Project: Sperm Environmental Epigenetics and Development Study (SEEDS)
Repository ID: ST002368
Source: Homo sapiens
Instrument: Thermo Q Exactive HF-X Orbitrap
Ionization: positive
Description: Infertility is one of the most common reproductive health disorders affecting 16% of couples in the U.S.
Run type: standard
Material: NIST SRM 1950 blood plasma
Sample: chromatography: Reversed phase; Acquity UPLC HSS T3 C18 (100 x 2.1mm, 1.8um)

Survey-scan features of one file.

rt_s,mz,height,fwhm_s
397,181.0492,2.6e5,17
397,612.0891,2.5e5,14
397,148.0970,2.0e5,347
397,163.9727,1.7e5,35
397,163.0731,1.6e5,12
399,165.0887,4.0e6,13
399,143.1068,6.5e5,14
399,151.9715,1.6e5,25
402,226.9516,1.6e5,12
403,161.0122,3.3e6,35
403,217.0384,3.7e5,14
403,207.0629,2.4e5,8
403,283.1152,2.1e5,8
403,172.0369,1.6e5,12
403,135.0029,1.6e5,19
403,152.9473,1.4e5,11
405,151.0054,8.7e6,12
405,136.9897,6.7e6,63
405,127.0347,5.8e6,63
405,215.1255,2.3e6,6
405,183.0630,1.8e6,6
405,135.0329,4.0e5,28
405,207.0178,3.8e5,314
405,174.9915,3.4e5,99
405,143.0692,2.7e5,23
405,107.0284,1.6e5,58
407,181.0721,1.6e5,22
407,115.0504,1.5e5,17
407,113.0234,1.2e5,14
408,156.0998,2.3e5,398
410,122.9750,1.7e6,9
410,207.0992,1.0e6,14
410,149.0088,5.1e5,32
410,108.9594,1.6e5,14
411,199.0942,9.2e5,15
411,181.0496,2.9e5,40
411,99.0554,1.6e5,12
411,142.9495,1.6e5,20
411,140.1153,1.6e5,61
411,294.9199,1.5e5,15
411,313.1434,1.4e5,19
413,182.9952,1.6e5,17
414,163.9807,1.8e5,42
414,135.9567,1.4e5,8
414,133.0497,1.4e5,20
416,215.1255,5.4e6,6
416,211.0941,1.2e6,20
416,179.1044,5.2e5,9
416,277.0959,4.1e5,9
416,269.1358,2.4e5,11
416,137.9913,1.9e5,46
416,308.9360,1.8e5,26
416,174.1279,1.8e5,161
416,467.8744,1.7e5,31
416,117.1023,1.4e5,8
417,231.0476,1.6e5,12
419,393.2095,3.3e6,5
422,84.9598,9.5e6,23
422,141.0911,4.2e5,21
422,109.0649,2.7e5,21
423,151.0054,9.2e6,15
423,161.0122,2.7e6,8
423,249.1097,2.0e5,28
425,149.0030,1.4e6,15
425,127.1120,1.6e5,31
425,154.1228,1.3e5,11
425,140.0319,1.3e5,14
427,193.0837,6.7e6,9
427,189.0523,9.7e5,8
427,153.0912,9.2e5,9
427,111.0442,8.1e5,9
427,171.1017,8.0e5,9
427,207.0629,3.0e5,9
427,125.0599,2.2e5,64
427,255.0538,2.2e5,6
428,102.9704,2.8e6,15
428,213.1098,1.3e6,9
428,167.1044,5.1e5,11
428,163.0731,3.3e5,25
428,255.9698,1.7e5,25
428,162.0157,1.7e5,12
428,189.0436,1.6e5,26
428,313.1434,1.5e5,22
430,221.1149,3.2e5,14
431,201.0734,1.7e5,19
431,172.0370,1.6e5,14
433,211.1442,2.3e6,9
433,122.9750,1.8e6,23
433,233.1261,5.4e5,11
433,139.0700,2.5e5,31
433,163.0057,2.4e5,99
433,267.1202,1.6e5,17
433,203.9933,1.4e5,12
434,160.0759,8.2e5,6
434,227.0890,2.9e5,42
434,227.1254,2.7e5,15
434,269.1359,2.3e5,16
434,167.1065,2.2e5,41
436,235.0942,6.3e5,9
436,112.0758,1.7e5,12
